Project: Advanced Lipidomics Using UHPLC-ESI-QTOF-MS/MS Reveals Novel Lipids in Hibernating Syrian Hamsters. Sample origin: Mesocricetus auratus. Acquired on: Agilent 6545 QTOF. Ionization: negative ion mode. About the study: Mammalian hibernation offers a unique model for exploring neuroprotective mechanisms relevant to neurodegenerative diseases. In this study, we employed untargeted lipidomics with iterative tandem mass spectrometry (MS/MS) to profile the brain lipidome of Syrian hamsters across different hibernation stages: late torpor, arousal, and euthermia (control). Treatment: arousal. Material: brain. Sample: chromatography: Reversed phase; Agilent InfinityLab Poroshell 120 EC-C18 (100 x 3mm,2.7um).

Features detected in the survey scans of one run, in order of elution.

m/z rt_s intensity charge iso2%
974.649 699 2.5e3 - -
1008.656 699 1.7e3 1 -
383.315 699 1.6e3 - -
944.609 699 1.6e3 1 -
1098.580 699 1.1e3 - -
825.609 699 9.8e2 - -
903.619 699 8.8e2 - -
942.679 699 8.1e2 - -
1031.643 699 7.4e2 - -
1034.672 699 3.7e3 1 -
896.659 699 3.1e3 1 -
551.485 699 2.8e3 1 -
1056.654 699 2.7e3 1 -
970.628 699 2.7e3 1 -
487.254 699 1.4e3 - -
938.707 699 1.2e3 - -
460.329 700 4.0e3 - -
822.563 700 2.9e3 1 -
855.579 700 1.6e3 - -
853.635 700 1.1e3 - -
139.022 700 1.1e3 - -
1138.656 700 1.1e3 - -
682.597 700 1.0e3 - -
797.561 700 9.6e2 - -
710.563 700 7.6e2 - -
990.652 700 4.3e3 1 -
983.018 700 2.4e3 - -
764.559 700 1.9e3 1 -
383.351 700 1.3e3 - -
110.991 700 1.1e3 - -
879.649 700 1.1e3 - -
876.569 700 1.0e3 - -
702.603 701 3.7e3 1 -
519.278 701 2.3e3 - -
708.614 701 2.2e3 1 -
1072.652 701 1.3e3 - -
852.632 701 1.2e3 - -
394.316 701 1.1e3 - -
639.518 701 9.8e2 - -
1012.632 701 9.8e2 - -
482.298 701 2.6e3 - -
442.264 701 1.3e3 - -
902.590 701 1.3e3 - -
673.572 701 1.2e3 - -
179.055 701 1.2e3 - -
411.383 701 9.9e2 - -
818.586 701 9.7e2 - -
983.663 701 8.6e2 - -
353.206 701 7.2e2 - -
677.536 702 5.4e3 1 -
670.597 702 2.4e3 1 -
901.662 702 1.9e3 1 -
483.303 702 1.8e3 - -
706.578 702 9.5e2 - -
371.065 702 8.8e2 - -
898.657 702 5.1e3 - -
863.684 702 2.9e3 1 -
827.624 702 2.8e3 1 -
884.683 702 2.6e3 1 -
822.640 702 1.8e3 - -
369.300 702 1.6e3 - -
555.348 702 1.5e3 - -
889.694 702 1.3e3 1 -
966.685 702 1.2e3 - -
648.285 702 1.1e3 - -
393.170 702 9.8e2 - -
1028.578 702 8.8e2 - -
856.663 702 8.6e2 - -
485.258 702 8.3e2 - -
639.484 702 8.2e2 - -
692.545 703 5.1e3 1 -
441.261 703 3.8e3 - -
443.258 703 3.6e3 - -
887.656 703 2.7e3 1 -
578.550 703 2.6e3 1 -
916.619 703 1.8e3 1 -
830.590 703 1.3e3 - -
663.521 703 1.2e3 - -
919.626 703 1.1e3 - -
304.047 703 1.0e3 - -
214.059 703 9.8e2 - -
1002.645 703 9.7e2 - -
427.017 703 8.9e2 - -
689.537 703 4.8e3 1 -
469.027 703 4.3e3 - -
347.010 703 3.2e3 - -
582.370 703 3.2e3 1 21
397.331 703 3.0e3 1 -
652.587 703 2.9e3 1 -
411.347 703 2.3e3 - -
782.650 703 2.3e3 1 -
297.279 703 1.9e3 - -
183.004 703 1.4e3 - -
664.574 703 9.6e2 - -
240.968 703 9.3e2 - -
299.025 703 8.9e2 - -
455.277 704 4.3e3 1 47
395.313 704 4.1e3 1 -
974.655 704 4.1e3 1 -
899.659 704 3.0e3 1 -
